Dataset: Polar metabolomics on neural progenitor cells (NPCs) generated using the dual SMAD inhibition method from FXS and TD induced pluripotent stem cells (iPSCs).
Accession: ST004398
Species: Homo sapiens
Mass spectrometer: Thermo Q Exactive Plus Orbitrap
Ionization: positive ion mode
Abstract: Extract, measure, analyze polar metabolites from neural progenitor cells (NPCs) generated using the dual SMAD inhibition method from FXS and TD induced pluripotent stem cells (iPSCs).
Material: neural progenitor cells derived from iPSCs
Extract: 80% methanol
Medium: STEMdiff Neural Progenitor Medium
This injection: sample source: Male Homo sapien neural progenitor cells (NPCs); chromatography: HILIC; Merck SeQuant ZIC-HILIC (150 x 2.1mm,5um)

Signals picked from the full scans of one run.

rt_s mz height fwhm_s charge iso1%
345 760.584 2.1e5 14 - -
345 157.133 1.8e5 7 - -
345 360.179 1.4e5 23 - -
345 734.275 1.4e5 6 - -
345 139.086 1.4e5 51 - -
347 451.196 3.3e5 10 - -
347 531.123 2.1e5 7 - -
347 409.211 1.8e5 14 - -
347 100.040 1.5e5 63 - -
347 84.056 1.4e5 49 - -
347 167.093 1.3e5 18 - -
347 151.058 1.3e5 6 - -
347 155.118 1.3e5 27 - -
348 172.060 2.4e5 11 - -
348 488.189 2.4e5 7 - -
348 239.156 2.0e5 6 - -
348 269.099 1.6e5 50 - -
348 120.081 1.5e5 70 - -
348 158.027 1.4e5 14 - -
348 91.029 1.3e5 64 - -
348 87.027 1.1e5 6 - -
348 158.081 9.9e4 43 - -
348 317.083 9.7e4 7 - -
349 176.037 5.1e5 16 - -
349 759.266 3.2e5 8 - -
349 192.138 2.3e5 114 - -
349 172.133 2.0e5 147 - -
349 710.273 1.8e5 8 - -
349 171.076 1.1e5 14 - -
349 134.117 7.3e4 37 - -
349 170.117 7.1e4 58 - -
351 129.066 1.7e5 20 - -
351 201.087 1.5e5 11 - -
351 362.210 1.1e5 13 - -
351 206.129 8.6e4 44 - -
352 109.076 3.8e5 75 - -
352 119.086 2.8e5 43 - -
352 472.176 2.6e5 14 1 23
352 141.066 1.5e5 51 - -
352 108.056 1.3e5 110 - -
